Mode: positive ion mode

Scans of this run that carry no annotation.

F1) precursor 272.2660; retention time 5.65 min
<peaks>
{77.9029, 56}
{86.0628, 116}
{87.0477, 65}
{95.0868, 46}
{212.2445, 161}
{230.2539, 999}
{231.2590, 205}
</peaks>

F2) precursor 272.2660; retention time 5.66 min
<peaks>
{71.0903, 51}
{212.2338, 148}
{212.2507, 93}
{230.2550, 999}
{231.2558, 112}
</peaks>

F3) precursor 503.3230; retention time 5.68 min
<peaks>
{101.0813, 49}
{105.0770, 43}
{107.0592, 43}
{107.0935, 49}
{108.0565, 45}
{114.0977, 51}
{120.0920, 49}
{127.0902, 132}
{130.0554, 43}
{134.0316, 49}
{134.0413, 43}
{141.0833, 73}
{146.1083, 41}
{147.0517, 62}
{153.0756, 77}
{171.1950, 43}
{190.0990, 100}
{215.1545, 68}
{219.1149, 49}
{260.2438, 51}
{268.1466, 111}
{268.1661, 73}
{269.1577, 62}
{278.0181, 47}
{279.0889, 47}
{305.1239, 43}
{319.2895, 58}
{351.2319, 47}
{378.0594, 55}
{379.2329, 105}
{390.0997, 49}
{392.1117, 43}
{392.2974, 55}
{405.1099, 47}
{440.9788, 45}
{503.3190, 999}
</peaks>

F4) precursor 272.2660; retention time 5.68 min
<peaks>
{62.0643, 77}
{85.1114, 60}
{87.0481, 215}
{91.0534, 89}
{128.0728, 114}
{130.9097, 43}
{131.9167, 72}
{132.0840, 46}
{140.0611, 45}
{143.0863, 68}
{146.0091, 45}
{147.0488, 43}
{147.9174, 95}
{150.0721, 50}
{198.0663, 46}
{212.2330, 73}
{212.2445, 351}
{213.2509, 112}
{226.8131, 43}
{230.2550, 999}
{231.2583, 153}
{232.2556, 182}
{235.1741, 56}
</peaks>

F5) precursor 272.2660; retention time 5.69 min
<peaks>
{58.0761, 48}
{78.9902, 54}
{93.0733, 108}
{115.0591, 56}
{129.0714, 201}
{131.0660, 56}
{134.9041, 60}
{147.9677, 75}
{157.0069, 62}
{187.0268, 81}
{190.0841, 75}
{191.0882, 52}
{212.2453, 461}
{213.2473, 50}
{215.0627, 46}
{217.0966, 60}
{230.2574, 999}
{231.2571, 96}
{254.2538, 129}
{255.2731, 52}
</peaks>

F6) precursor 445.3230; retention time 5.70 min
<peaks>
{79.0585, 522}
{91.0580, 329}
{93.0749, 669}
{95.0917, 290}
{105.0743, 999}
{107.0902, 540}
{109.1063, 278}
{119.0893, 652}
{125.0631, 317}
{128.0651, 267}
{129.0753, 346}
{131.0886, 808}
{133.1062, 537}
{142.0801, 205}
{143.0892, 354}
{145.1065, 783}
{147.1232, 230}
{155.0913, 396}
{157.1046, 456}
{159.1221, 460}
{166.0851, 338}
{169.1042, 437}
{171.1249, 213}
{179.0897, 302}
{181.1068, 468}
{183.1181, 706}
{185.1385, 443}
{195.1227, 551}
{197.1385, 404}
{209.1342, 236}
{211.1473, 404}
{223.1570, 224}
{224.1583, 288}
{259.1576, 217}
{274.3165, 271}
{330.8199, 220}
</peaks>

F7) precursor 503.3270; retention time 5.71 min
<peaks>
{76.0449, 80}
{77.0382, 65}
{93.0719, 42}
{110.0743, 45}
{137.0772, 52}
{145.1024, 81}
{147.0482, 92}
{158.1036, 40}
{169.9885, 43}
{185.1358, 60}
{195.1260, 52}
{209.1403, 42}
{268.1616, 56}
{269.1575, 90}
{281.1105, 47}
{297.1536, 40}
{361.2326, 42}
{362.2466, 52}
{379.2508, 98}
{407.7976, 45}
{425.8170, 63}
{427.7944, 49}
{441.0378, 42}
{443.3224, 40}
{460.3260, 147}
{461.2664, 40}
{462.3110, 51}
{468.3162, 45}
{468.7493, 49}
{481.8978, 47}
{485.3157, 89}
{503.3260, 999}
</peaks>

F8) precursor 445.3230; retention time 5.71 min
<peaks>
{81.0723, 203}
{91.0584, 520}
{93.0730, 670}
{105.0726, 999}
{107.0902, 190}
{117.0753, 216}
{118.0774, 192}
{119.0888, 481}
{128.0651, 278}
{131.0896, 523}
{133.1024, 487}
{141.0752, 402}
{142.0836, 194}
{143.0876, 657}
{145.1048, 599}
{146.1096, 189}
{147.1232, 333}
{155.0860, 629}
{157.1058, 390}
{159.1227, 265}
{167.0920, 192}
{169.1063, 460}
{171.1222, 417}
{182.1133, 256}
{185.1410, 472}
{192.0954, 199}
{194.1159, 271}
{195.1237, 561}
{196.1255, 249}
{197.1365, 320}
{198.1440, 224}
{199.1555, 365}
{209.1447, 326}
{223.1572, 299}
{239.1867, 328}
{251.1908, 320}
</peaks>

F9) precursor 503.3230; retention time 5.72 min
<peaks>
{109.0725, 61}
{147.0484, 189}
{147.1228, 57}
{149.0628, 69}
{203.0967, 54}
{216.8665, 71}
{254.1329, 67}
{264.2704, 155}
{269.1503, 52}
{272.1730, 67}
{275.0362, 50}
{276.1791, 52}
{297.1544, 126}
{304.1690, 63}
{346.9913, 54}
{353.3018, 77}
{379.2343, 107}
{380.4028, 50}
{385.9072, 103}
{389.2307, 52}
{390.0748, 52}
{390.7985, 71}
{391.2305, 136}
{409.7744, 50}
{414.1022, 88}
{417.2919, 96}
{419.1286, 98}
{427.7846, 75}
{441.3159, 86}
{459.3348, 175}
{461.3157, 159}
{461.3711, 73}
{462.3898, 90}
{477.0815, 52}
{492.7560, 57}
{503.3276, 999}
</peaks>

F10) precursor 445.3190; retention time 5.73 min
<peaks>
{91.0591, 999}
{93.0744, 480}
{95.0894, 246}
{105.0742, 798}
{107.0910, 267}
{117.0708, 439}
{119.0908, 631}
{121.1070, 460}
{131.0937, 346}
{133.1055, 463}
{142.0846, 185}
{143.0902, 327}
{145.1075, 936}
{147.1186, 183}
{155.0901, 510}
{156.0953, 265}
{157.1087, 370}
{159.1219, 745}
{169.1040, 263}
{171.1249, 269}
{173.1371, 269}
{183.1248, 570}
{193.1076, 342}
{194.1092, 308}
{195.1205, 446}
{196.1312, 205}
{197.1407, 235}
{199.1508, 173}
{209.1382, 362}
{211.1601, 177}
{237.1715, 460}
{239.1847, 187}
{249.1760, 224}
{251.1832, 155}
{253.2057, 245}
{291.2186, 149}
</peaks>

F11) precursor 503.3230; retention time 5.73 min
<peaks>
{77.0470, 50}
{91.0582, 40}
{107.0958, 49}
{115.9858, 39}
{123.0606, 42}
{132.0901, 60}
{135.0347, 57}
{145.1106, 37}
{147.0443, 74}
{157.0594, 47}
{157.0691, 40}
{162.0927, 37}
{210.1568, 39}
{214.0986, 37}
{235.1508, 40}
{236.9951, 57}
{249.9827, 39}
{253.1750, 40}
{263.1749, 37}
{264.2731, 47}
{285.2280, 60}
{289.0880, 37}
{322.2259, 37}
{362.2845, 44}
{377.0830, 76}
{379.2286, 89}
{380.2295, 87}
{385.2089, 50}
{425.8069, 71}
{427.7832, 47}
{427.8127, 138}
{445.8164, 47}
{459.2778, 39}
{460.3441, 55}
{486.3235, 78}
{503.3264, 999}
</peaks>

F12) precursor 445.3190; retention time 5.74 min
<peaks>
{77.0405, 234}
{79.0614, 180}
{81.0726, 364}
{91.0592, 388}
{93.0744, 516}
{95.0810, 164}
{95.0922, 237}
{103.0559, 315}
{105.0736, 962}
{107.0905, 387}
{109.1090, 207}
{115.0577, 175}
{117.0739, 330}
{119.0895, 463}
{121.1056, 288}
{131.0905, 612}
{133.1035, 326}
{142.0877, 223}
{143.0894, 532}
{145.1062, 999}
{155.0880, 624}
{157.1026, 218}
{159.1196, 189}
{167.0959, 169}
{171.1207, 291}
{185.1378, 260}
{189.1712, 257}
{195.1240, 287}
{197.1420, 352}
{209.1400, 193}
{219.1238, 210}
{221.1356, 282}
{225.1741, 166}
{249.1709, 210}
{277.2012, 163}
{390.2894, 177}
</peaks>

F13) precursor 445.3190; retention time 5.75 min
<peaks>
{77.0439, 165}
{79.0590, 260}
{91.0572, 389}
{93.0733, 485}
{95.0884, 142}
{105.0651, 164}
{105.0759, 435}
{107.0894, 148}
{119.0891, 394}
{121.1034, 176}
{129.0735, 140}
{131.0925, 401}
{133.1048, 286}
{134.1052, 142}
{142.0824, 130}
{143.0896, 191}
{145.1042, 999}
{155.0893, 303}
{157.1067, 247}
{159.1134, 398}
{165.0777, 148}
{168.1000, 139}
{169.1053, 330}
{171.1251, 128}
{173.1359, 372}
{181.1064, 145}
{183.1227, 360}
{184.1260, 133}
{185.1362, 134}
{193.1095, 262}
{197.1423, 443}
{208.1248, 162}
{209.1396, 252}
{211.1526, 140}
{223.1481, 186}
{263.1789, 154}
</peaks>

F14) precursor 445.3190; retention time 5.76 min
<peaks>
{79.0566, 245}
{91.0577, 409}
{93.0731, 474}
{95.0904, 365}
{105.0751, 999}
{107.0876, 443}
{117.0743, 370}
{119.0893, 379}
{128.0664, 174}
{129.0760, 218}
{131.0864, 616}
{133.1057, 658}
{141.0743, 186}
{143.0873, 339}
{145.1056, 757}
{147.1206, 194}
{157.1057, 244}
{159.1226, 189}
{163.0835, 162}
{169.1027, 268}
{171.1230, 327}
{181.1096, 176}
{182.1142, 208}
{183.1166, 174}
{183.1304, 305}
{193.1080, 186}
{194.1045, 360}
{195.1225, 259}
{197.1383, 179}
{199.1498, 511}
{209.1398, 428}
{213.1566, 218}
{225.1694, 177}
{231.1123, 182}
{241.1989, 182}
{251.1832, 237}
</peaks>

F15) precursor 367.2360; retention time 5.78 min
<peaks>
{77.0417, 403}
{79.0675, 86}
{91.0580, 999}
{93.0739, 149}
{95.0455, 183}
{95.0582, 123}
{97.0317, 111}
{103.0571, 551}
{105.0757, 214}
{107.0541, 107}
{117.0761, 292}
{119.0545, 836}
{121.0651, 140}
{123.0502, 91}
{127.0574, 82}
{128.0647, 153}
{129.0748, 179}
{131.0896, 220}
{133.0698, 147}
{133.1060, 95}
{137.0623, 114}
{141.0737, 203}
{143.0901, 157}
{145.1041, 133}
{147.0509, 120}
{147.0887, 122}
{149.1427, 144}
{153.0703, 83}
{161.0683, 95}
{166.0753, 188}
{169.1051, 105}
{183.0857, 126}
{183.1255, 128}
{193.1084, 104}
{195.1233, 116}
{270.8548, 93}
</peaks>

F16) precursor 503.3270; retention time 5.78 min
<peaks>
{93.0758, 76}
{121.0303, 70}
{121.1044, 74}
{126.0029, 51}
{134.0455, 60}
{135.1167, 59}
{137.0691, 220}
{147.0483, 47}
{148.1170, 57}
{159.0629, 53}
{160.0836, 64}
{199.0053, 51}
{199.1372, 64}
{201.0895, 74}
{213.0939, 68}
{221.1335, 60}
{229.0756, 47}
{268.1467, 211}
{274.2560, 170}
{278.1942, 49}
{285.0854, 66}
{293.1232, 60}
{297.2000, 51}
{303.0885, 47}
{312.8140, 137}
{322.7756, 49}
{345.8959, 78}
{379.1094, 59}
{379.2556, 51}
{387.2652, 103}
{389.2644, 109}
{390.0860, 55}
{408.7809, 57}
{440.3516, 59}
{461.3242, 96}
{503.3221, 999}
</peaks>

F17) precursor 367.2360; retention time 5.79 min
<peaks>
{77.0430, 265}
{79.0570, 87}
{81.0730, 110}
{91.0587, 999}
{92.0639, 95}
{93.0721, 108}
{95.0509, 159}
{95.0873, 86}
{103.0577, 502}
{105.0757, 147}
{115.0570, 95}
{117.0731, 165}
{118.0820, 86}
{119.0525, 417}
{120.0572, 68}
{123.0484, 130}
{128.0683, 70}
{129.0728, 158}
{130.0783, 80}
{131.0892, 207}
{132.0919, 87}
{135.0745, 105}
{142.0795, 66}
{143.0919, 75}
{145.1051, 353}
{147.0458, 99}
{153.0691, 66}
{154.0809, 67}
{155.0847, 64}
{155.0932, 93}
{157.1080, 196}
{167.0903, 121}
{171.1208, 63}
{182.1096, 65}
{203.0874, 87}
{211.1186, 67}
</peaks>

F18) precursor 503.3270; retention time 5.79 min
<peaks>
{93.0728, 48}
{93.0803, 56}
{137.0755, 50}
{147.9981, 48}
{155.0853, 70}
{165.0823, 50}
{177.1749, 50}
{200.1511, 52}
{221.1305, 76}
{236.9328, 56}
{268.2631, 96}
{320.3279, 48}
{321.1119, 404}
{324.0546, 50}
{346.2644, 48}
{348.9017, 50}
{379.2354, 119}
{390.1048, 65}
{391.2387, 61}
{391.2579, 48}
{392.8107, 74}
{415.8419, 63}
{417.2991, 48}
{418.2917, 52}
{427.7985, 48}
{444.2917, 48}
{459.3376, 109}
{460.3404, 48}
{461.2896, 61}
{461.3172, 63}
{462.3227, 119}
{485.3204, 124}
{487.2876, 70}
{503.3219, 999}
</peaks>

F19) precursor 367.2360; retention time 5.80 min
<peaks>
{77.0409, 163}
{79.0564, 81}
{91.0581, 999}
{92.0640, 117}
{93.0709, 158}
{95.0546, 66}
{103.0598, 518}
{105.0374, 64}
{105.0663, 110}
{105.0753, 237}
{107.0499, 117}
{107.0925, 86}
{109.0660, 71}
{115.0517, 71}
{117.0708, 116}
{118.0752, 92}
{119.0531, 726}
{119.0877, 117}
{121.0702, 61}
{121.1080, 62}
{123.0472, 350}
{128.0668, 154}
{129.0772, 268}
{130.0835, 101}
{131.0918, 238}
{133.1107, 99}
{145.1059, 132}
{147.0512, 62}
{156.0938, 69}
{168.1022, 67}
{169.1097, 101}
{171.0847, 76}
{181.1113, 62}
{183.1203, 88}
{185.1011, 86}
{199.1121, 67}
</peaks>

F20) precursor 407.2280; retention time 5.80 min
<peaks>
{72.0452, 44}
{77.0411, 48}
{95.0917, 44}
{107.0859, 73}
{113.0657, 46}
{114.0801, 46}
{128.0704, 50}
{151.0380, 46}
{171.1199, 44}
{173.0989, 54}
{175.0164, 44}
{186.1134, 75}
{191.1035, 59}
{208.9881, 59}
{213.0971, 103}
{217.1259, 101}
{227.2126, 50}
{229.1299, 71}
{234.9981, 115}
{244.1501, 48}
{257.1283, 89}
{297.1877, 59}
{319.2411, 69}
{327.8587, 54}
{332.8245, 50}
{338.8685, 52}
{348.8217, 48}
{351.0516, 52}
{356.8666, 212}
{363.2050, 388}
{364.2055, 317}
{365.2148, 67}
{366.4107, 262}
{367.8221, 46}
{391.2299, 71}
{407.2297, 999}
</peaks>

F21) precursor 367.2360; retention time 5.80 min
<peaks>
{77.0409, 170}
{79.0584, 293}
{81.0732, 155}
{87.0132, 72}
{91.0584, 999}
{92.0616, 75}
{93.0750, 302}
{95.0545, 166}
{95.0869, 78}
{103.0578, 322}
{105.0729, 182}
{117.0735, 401}
{119.0517, 439}
{120.0584, 72}
{121.0702, 88}
{123.0457, 167}
{123.1222, 108}
{128.0625, 105}
{129.0696, 72}
{130.0815, 75}
{131.0909, 241}
{133.0720, 67}
{133.1020, 118}
{141.0756, 79}
{143.0904, 171}
{145.0696, 123}
{145.1056, 67}
{147.0417, 77}
{148.0396, 68}
{157.1063, 163}
{165.0798, 72}
{167.0885, 139}
{169.1136, 109}
{182.1115, 70}
{287.8625, 147}
{325.3366, 82}
</peaks>

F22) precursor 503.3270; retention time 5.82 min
<peaks>
{105.0726, 41}
{120.0838, 38}
{128.0649, 55}
{134.0440, 75}
{137.0755, 83}
{140.9699, 41}
{147.0477, 77}
{167.9648, 47}
{179.0960, 39}
{179.1093, 35}
{212.0336, 50}
{225.2101, 42}
{268.1537, 108}
{292.0049, 35}
{297.1526, 52}
{300.2668, 42}
{307.9911, 42}
{361.2415, 41}
{363.3272, 74}
{364.0495, 36}
{370.1461, 38}
{379.2525, 46}
{380.7746, 36}
{389.2581, 38}
{426.8026, 60}
{444.3076, 38}
{461.3217, 151}
{503.3215, 999}
</peaks>

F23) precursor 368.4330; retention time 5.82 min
<peaks>
{69.0714, 33}
{77.0384, 22}
{77.0440, 34}
{81.0760, 81}
{91.0592, 120}
{92.0647, 25}
{95.0565, 12}
{95.0897, 22}
{96.0919, 12}
{97.0347, 17}
{103.0571, 163}
{105.0786, 19}
{109.1097, 32}
{115.0562, 32}
{117.0725, 20}
{119.0548, 54}
{119.0830, 26}
{120.0545, 29}
{123.0473, 28}
{123.1184, 32}
{124.0572, 13}
{135.1234, 23}
{143.0883, 30}
{146.0746, 29}
{154.0788, 32}
{155.0957, 22}
{157.1107, 37}
{173.1031, 16}
{183.1246, 19}
{194.1116, 23}
{217.0984, 13}
{233.8590, 15}
{287.8626, 21}
{287.8763, 37}
{288.8472, 13}
{368.4336, 999}
</peaks>

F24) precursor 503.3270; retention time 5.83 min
<peaks>
{81.0757, 160}
{96.0234, 52}
{117.0734, 64}
{134.0721, 46}
{136.0786, 54}
{161.1015, 62}
{169.1000, 52}
{196.1298, 78}
{201.1377, 44}
{204.0737, 60}
{226.0989, 46}
{229.1148, 48}
{230.0325, 82}
{257.1333, 132}
{268.1543, 88}
{271.1585, 50}
{290.0969, 56}
{293.1046, 44}
{297.1716, 44}
{301.2254, 52}
{315.1498, 56}
{343.1172, 48}
{348.0703, 50}
{362.0958, 44}
{376.3138, 58}
{390.2546, 54}
{391.2369, 104}
{415.9505, 92}
{418.1261, 48}
{445.1384, 54}
{445.7820, 78}
{457.0466, 46}
{461.3152, 108}
{462.3081, 48}
{486.3139, 237}
{503.3282, 999}
</peaks>

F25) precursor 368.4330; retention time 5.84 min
<peaks>
{71.0912, 15}
{72.0943, 10}
{78.0460, 14}
{81.0769, 35}
{83.0920, 19}
{84.0884, 10}
{91.0568, 125}
{93.0757, 19}
{103.0558, 17}
{104.0665, 10}
{105.0747, 26}
{119.0518, 39}
{120.0598, 10}
{123.1199, 12}
{128.0657, 20}
{143.0876, 56}
{144.0937, 18}
{147.0821, 12}
{147.1077, 11}
{147.1197, 30}
{153.0739, 18}
{153.1330, 12}
{162.1503, 14}
{171.0885, 19}
{182.9819, 13}
{185.1010, 10}
{186.9953, 10}
{187.1204, 10}
{199.1572, 14}
{222.1093, 24}
{286.0395, 15}
{287.8581, 25}
{289.2776, 12}
{307.8840, 10}
{324.2269, 32}
{368.4361, 999}
</peaks>

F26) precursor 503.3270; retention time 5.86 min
<peaks>
{70.0726, 264}
{98.9689, 871}
{120.1012, 225}
{134.0402, 225}
{137.0722, 274}
{143.0943, 225}
{147.0471, 999}
{161.1304, 264}
{177.1519, 245}
{182.1156, 225}
{185.0418, 303}
{187.1426, 578}
{222.1599, 215}
{268.1444, 813}
{271.0131, 284}
{289.1172, 215}
{292.1897, 225}
{344.0073, 382}
{352.1854, 225}
{360.8520, 343}
{375.1713, 215}
{390.2591, 255}
{402.0543, 264}
{407.8035, 215}
{473.1214, 392}
{485.3098, 284}
{486.3009, 421}
</peaks>

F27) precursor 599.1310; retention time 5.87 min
<peaks>
{84.0829, 199}
{95.0660, 70}
{95.0923, 236}
{123.0620, 72}
{171.1221, 72}
{184.1439, 75}
{209.0356, 116}
{209.0656, 306}
{214.0886, 222}
{226.0912, 256}
{236.0699, 111}
{240.1219, 106}
{246.0552, 88}
{248.0654, 70}
{248.0784, 104}
{249.0827, 70}
{252.0526, 159}
{265.9153, 104}
{266.0816, 535}
{281.0284, 116}
{281.0641, 104}
{282.1121, 84}
{284.2639, 147}
{298.0569, 999}
{299.0806, 106}
{299.2638, 270}
{300.2759, 122}
{302.0551, 199}
{350.9166, 82}
{356.0996, 729}
{357.1038, 145}
{420.0717, 75}
{466.2640, 118}
{509.3020, 195}
{516.7833, 104}
{542.3344, 106}
</peaks>

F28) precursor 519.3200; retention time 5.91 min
<peaks>
{86.0991, 63}
{88.0786, 58}
{120.9828, 60}
{154.0831, 138}
{165.0564, 65}
{189.1449, 70}
{191.0767, 83}
{207.1239, 55}
{215.0766, 68}
{215.1108, 75}
{228.0611, 58}
{239.1389, 63}
{240.2376, 70}
{283.1790, 63}
{284.1747, 128}
{305.3018, 93}
{330.9408, 209}
{344.1543, 78}
{345.3362, 60}
{353.2322, 65}
{358.1213, 60}
{361.2209, 78}
{376.1185, 63}
{405.2672, 65}
{406.2537, 70}
{406.4070, 141}
{421.9979, 60}
{425.7870, 73}
{459.1253, 58}
{475.3236, 148}
{477.2254, 58}
{485.7829, 60}
{495.1765, 73}
{501.3219, 138}
{503.3616, 65}
{519.3196, 999}
</peaks>

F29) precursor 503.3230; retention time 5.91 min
<peaks>
{88.0831, 119}
{112.0422, 157}
{119.0881, 142}
{137.0731, 741}
{144.0200, 123}
{149.0249, 138}
{159.0760, 157}
{176.0853, 109}
{181.1047, 119}
{190.1652, 114}
{193.1043, 119}
{205.1300, 200}
{218.0767, 147}
{240.1122, 123}
{252.9663, 109}
{266.2184, 200}
{268.1572, 161}
{273.1969, 133}
{322.2253, 114}
{342.0096, 114}
{360.2473, 119}
{361.2209, 109}
{363.2654, 133}
{390.2566, 109}
{390.8105, 109}
{391.2370, 219}
{391.2685, 119}
{425.8171, 138}
{427.7748, 109}
{427.8028, 271}
{442.3511, 157}
{461.2704, 114}
{461.3257, 228}
{486.3231, 133}
{487.3288, 233}
{503.3264, 999}
</peaks>

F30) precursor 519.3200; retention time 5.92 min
<peaks>
{93.0769, 66}
{109.0692, 116}
{119.0866, 116}
{121.0564, 97}
{123.0553, 68}
{138.0713, 134}
{167.0791, 68}
{169.1043, 64}
{183.1218, 59}
{195.1837, 120}
{202.0887, 59}
{213.1505, 61}
{239.1904, 125}
{247.1142, 66}
{249.1741, 108}
{263.0961, 59}
{277.0998, 113}
{278.1213, 94}
{291.0770, 64}
{292.1817, 64}
{293.0171, 106}
{308.2708, 61}
{320.1782, 75}
{326.2222, 113}
{361.2203, 66}
{362.2113, 71}
{395.2387, 64}
{412.0457, 90}
{421.2454, 82}
{457.3269, 125}
{466.1812, 68}
{475.3187, 151}
{475.3504, 165}
{476.3422, 82}
{502.2982, 113}
{519.3162, 999}
</peaks>

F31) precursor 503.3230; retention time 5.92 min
<peaks>
{79.0609, 59}
{95.0768, 69}
{133.1133, 56}
{137.0758, 999}
{137.1143, 56}
{138.0790, 115}
{145.0741, 61}
{145.0970, 56}
{148.0511, 71}
{182.1057, 66}
{183.1223, 64}
{186.1521, 59}
{195.1224, 76}
{213.1557, 59}
{242.1730, 110}
{249.9296, 216}
{254.1326, 66}
{258.0231, 59}
{266.1113, 56}
{268.2155, 93}
{291.1727, 128}
{304.0067, 71}
{306.1721, 61}
{318.2016, 59}
{382.1861, 71}
{390.2695, 59}
{391.2549, 258}
{400.9782, 69}
{414.8515, 56}
{420.2540, 59}
{427.8012, 56}
{443.3163, 59}
{459.3401, 56}
{463.3522, 61}
{473.1484, 101}
{503.3185, 314}
</peaks>

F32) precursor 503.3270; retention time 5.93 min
<peaks>
{94.0683, 47}
{111.0770, 71}
{113.0966, 121}
{128.0687, 47}
{134.0390, 47}
{137.0741, 999}
{138.0755, 51}
{141.0805, 47}
{147.1195, 49}
{152.0399, 55}
{159.1221, 71}
{170.1062, 95}
{173.0553, 51}
{184.1218, 57}
{195.0309, 53}
{210.1641, 51}
{243.1268, 55}
{248.1036, 89}
{262.1810, 79}
{268.0533, 55}
{282.8185, 315}
{312.8724, 142}
{351.9339, 63}
{379.2358, 49}
{390.2722, 137}
{391.2851, 49}
{393.7545, 65}
{406.1051, 61}
{407.8076, 55}
{417.2764, 65}
{428.3822, 95}
{446.8843, 49}
{461.2747, 100}
{486.3436, 67}
{487.3461, 51}
{503.3294, 586}
</peaks>

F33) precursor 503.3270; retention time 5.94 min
<peaks>
{70.0662, 46}
{93.0762, 111}
{137.0742, 999}
{138.0811, 52}
{145.0516, 105}
{147.0606, 84}
{161.0612, 51}
{179.1008, 139}
{248.1033, 46}
{249.0967, 72}
{311.1036, 63}
{331.9115, 197}
{333.0752, 46}
{370.2077, 69}
{390.2567, 83}
{398.2308, 80}
{407.7763, 42}
{432.2903, 48}
{432.4997, 55}
{441.3390, 42}
{448.7966, 51}
{460.1380, 46}
{486.3458, 73}
{487.3376, 108}
{503.3279, 377}
</peaks>

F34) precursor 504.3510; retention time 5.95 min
<peaks>
{121.0722, 29}
{137.0726, 430}
{138.0762, 38}
{147.0578, 23}
{216.1188, 18}
{239.1190, 34}
{253.1498, 18}
{362.2786, 31}
{390.2758, 78}
{432.2502, 20}
{459.3258, 23}
{461.3237, 22}
{486.3481, 21}
{504.3486, 999}
</peaks>

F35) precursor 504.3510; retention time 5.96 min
<peaks>
{134.0340, 34}
{137.0741, 713}
{147.0583, 45}
{324.3378, 29}
{359.0316, 59}
{415.8493, 30}
{486.3422, 80}
{504.3515, 999}
</peaks>

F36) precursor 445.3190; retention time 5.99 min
<peaks>
{77.0414, 157}
{79.0584, 202}
{81.0733, 301}
{91.0586, 719}
{93.0746, 652}
{95.0892, 344}
{105.0737, 782}
{106.0797, 215}
{107.0875, 999}
{109.1075, 217}
{117.0733, 301}
{119.0900, 534}
{131.0917, 357}
{133.1050, 503}
{143.0908, 419}
{144.0982, 166}
{145.1080, 594}
{146.1096, 190}
{147.1205, 198}
{157.1090, 183}
{167.0889, 221}
{169.1063, 440}
{170.1150, 178}
{181.1043, 709}
{183.1216, 308}
{184.1166, 159}
{184.1396, 221}
{185.1411, 333}
{197.1387, 166}
{207.1250, 170}
{209.1371, 236}
{211.1504, 164}
{223.1588, 244}
{233.1322, 237}
{261.1707, 274}
{275.1752, 201}
</peaks>

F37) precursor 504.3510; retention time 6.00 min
<peaks>
{71.0630, 39}
{87.1027, 37}
{91.0626, 37}
{105.0703, 42}
{121.0369, 41}
{121.1031, 59}
{124.0464, 37}
{128.0706, 108}
{137.0733, 427}
{145.1070, 80}
{147.0458, 54}
{153.0182, 46}
{158.1077, 49}
{168.0780, 42}
{173.0861, 39}
{181.1003, 42}
{209.1396, 41}
{249.0887, 78}
{286.0442, 54}
{292.9801, 47}
{307.1433, 140}
{345.0692, 42}
{366.1096, 52}
{374.2965, 71}
{379.2697, 66}
{389.2440, 39}
{407.7935, 124}
{417.2884, 42}
{421.1397, 37}
{461.3214, 56}
{486.3456, 107}
{504.3511, 999}
</peaks>

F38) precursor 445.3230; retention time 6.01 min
<peaks>
{91.0578, 560}
{93.0727, 743}
{95.0908, 440}
{105.0731, 427}
{107.0896, 490}
{109.1061, 189}
{117.0701, 242}
{119.0872, 696}
{121.1060, 236}
{128.0664, 179}
{129.0748, 403}
{131.0919, 639}
{141.0743, 244}
{142.0808, 287}
{143.0905, 877}
{145.1066, 999}
{145.9934, 199}
{154.0816, 303}
{155.0899, 311}
{156.1002, 250}
{157.1104, 171}
{159.1220, 631}
{167.0920, 191}
{168.0992, 334}
{169.1067, 324}
{171.1221, 436}
{179.0912, 222}
{181.1090, 189}
{183.1245, 763}
{185.1418, 226}
{195.1241, 425}
{197.1388, 421}
{207.1236, 252}
{211.1472, 174}
{248.1577, 197}
{249.1691, 334}
</peaks>

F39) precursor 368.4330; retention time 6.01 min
<peaks>
{81.0795, 15}
{82.0789, 21}
{91.0535, 13}
{93.0768, 52}
{95.0897, 14}
{117.0782, 9}
{128.0635, 9}
{130.0783, 14}
{133.1057, 11}
{141.0813, 9}
{145.1045, 11}
{157.1138, 11}
{157.9285, 19}
{167.0901, 20}
{180.1779, 14}
{192.0983, 9}
{193.8441, 9}
{205.0714, 10}
{216.0790, 14}
{216.0951, 10}
{219.1391, 12}
{229.0886, 11}
{230.2488, 10}
{243.2012, 9}
{252.2777, 14}
{268.2798, 13}
{285.1208, 9}
{286.9348, 9}
{287.8692, 104}
{303.2153, 11}
{305.8698, 11}
{305.8865, 9}
{368.4342, 999}
</peaks>

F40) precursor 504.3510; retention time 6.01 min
<peaks>
{105.0728, 99}
{115.0655, 88}
{117.0715, 115}
{119.0743, 123}
{129.1019, 211}
{135.1218, 88}
{137.0744, 999}
{138.0750, 195}
{148.0657, 107}
{148.8156, 88}
{158.0821, 104}
{163.1193, 92}
{167.1272, 92}
{195.1452, 111}
{199.1688, 115}
{206.1000, 96}
{211.9823, 96}
{213.1750, 123}
{237.1746, 104}
{249.0944, 92}
{256.1398, 104}
{287.1062, 115}
{293.1593, 96}
{307.3137, 115}
{314.0073, 107}
{328.2010, 119}
{341.1582, 99}
{380.2441, 115}
{401.7685, 96}
{408.2833, 143}
{418.1012, 96}
{436.2029, 104}
{445.3081, 99}
{486.3199, 187}
{486.3385, 250}
{486.3528, 141}
</peaks>
